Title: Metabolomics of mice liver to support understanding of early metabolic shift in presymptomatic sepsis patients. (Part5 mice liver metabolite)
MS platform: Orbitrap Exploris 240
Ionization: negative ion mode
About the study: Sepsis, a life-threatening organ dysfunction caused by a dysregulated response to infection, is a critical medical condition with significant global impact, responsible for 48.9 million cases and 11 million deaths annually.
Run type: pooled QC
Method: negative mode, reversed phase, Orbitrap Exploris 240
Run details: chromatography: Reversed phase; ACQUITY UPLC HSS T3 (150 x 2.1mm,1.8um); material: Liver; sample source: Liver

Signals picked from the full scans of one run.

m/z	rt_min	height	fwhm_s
347.832	0.09	1.1e5	9
203.886	0.10	1.1e5	9
205.840	0.11	2.5e5	9
207.837	0.11	2.5e5	8
123.878	0.11	6.7e4	8
165.844	0.11	3.8e4	8
201.889	0.12	1.7e5	10
169.925	0.12	1.1e5	12
161.850	0.12	1.1e5	10
163.847	0.12	1.1e5	10
129.867	0.12	9.6e4	10
209.834	0.12	8.7e4	9
197.808	0.12	4.5e4	5
213.873	0.14	6.3e4	10
108.989	0.14	5.1e4	13
496.790	0.15	5.8e4	14
219.952	0.17	8.6e4	13
334.880	0.17	6.3e4	15
656.715	0.18	2.6e5	11
654.720	0.18	6.1e4	10
152.979	0.19	2.3e5	19
465.787	0.19	2.0e5	13
232.931	0.19	8.6e4	12
498.785	0.19	6.4e4	25
188.942	0.19	5.4e4	12
509.797	0.19	4.7e4	9
239.903	0.20	2.2e5	49
349.868	0.20	1.3e5	7
334.863	0.20	1.1e5	6
554.720	0.20	9.6e4	8
188.933	0.20	9.3e4	12
611.718	0.20	8.6e4	10
330.887	0.20	7.8e4	11
298.835	0.20	7.6e4	8
207.919	0.20	7.5e4	11
163.929	0.20	6.6e4	9
189.932	0.20	6.5e4	9
203.906	0.20	5.4e4	8
316.870	0.20	4.4e4	7
292.869	0.20	4.2e4	6
136.910	0.21	2.4e5	10
348.859	0.21	2.2e5	54
307.856	0.21	2.1e5	52
326.830	0.21	2.0e5	11
308.864	0.21	2.0e5	8
344.866	0.21	1.9e5	21
511.793	0.21	1.9e5	13
494.790	0.21	1.4e5	12
100.905	0.21	1.3e5	8
182.897	0.21	1.2e5	11
102.934	0.21	1.1e5	23
362.875	0.21	1.0e5	10
150.983	0.21	9.8e4	23
482.790	0.21	8.8e4	10
274.859	0.21	8.5e4	54
453.786	0.21	8.4e4	51
335.862	0.21	8.0e4	8
262.858	0.21	7.0e4	8
148.919	0.21	6.4e4	50
121.913	0.21	6.2e4	11
408.789	0.21	6.0e4	8
100.953	0.21	5.3e4	10
197.890	0.21	5.3e4	18
92.920	0.21	5.1e4	9
280.869	0.21	5.0e4	9
125.036	0.21	4.8e4	49
104.929	0.21	4.4e4	50
252.830	0.21	4.3e4	10
297.827	0.21	3.7e4	16
144.943	0.22	1.6e5	12
138.907	0.22	7.4e4	10
657.717	0.22	7.2e4	13
100.904	0.22	5.8e4	11
229.937	0.22	4.6e4	15
270.866	0.22	4.6e4	17
322.879	0.22	4.5e4	7
172.938	0.22	4.1e4	28
138.860	0.24	7.2e4	25
236.759	0.25	4.8e4	16
209.927	0.25	4.3e4	12
339.838	0.25	3.7e4	16
172.868	0.26	1.1e5	21
210.885	0.26	6.2e4	17
263.866	0.26	5.4e4	51
161.885	0.26	4.7e4	16
342.871	0.26	4.3e4	16
108.936	0.26	4.2e4	13
562.727	0.26	4.1e4	19
198.803	0.26	3.9e4	6
340.855	0.26	3.8e4	11
232.764	0.27	2.0e5	12
170.871	0.27	1.5e5	21
234.761	0.27	1.4e5	14
230.766	0.27	1.3e5	13
416.797	0.27	7.6e4	32
184.957	0.27	6.8e4	16
159.887	0.27	6.3e4	16
212.882	0.27	5.1e4	18
153.900	0.27	5.0e4	16
159.869	0.28	1.5e5	21
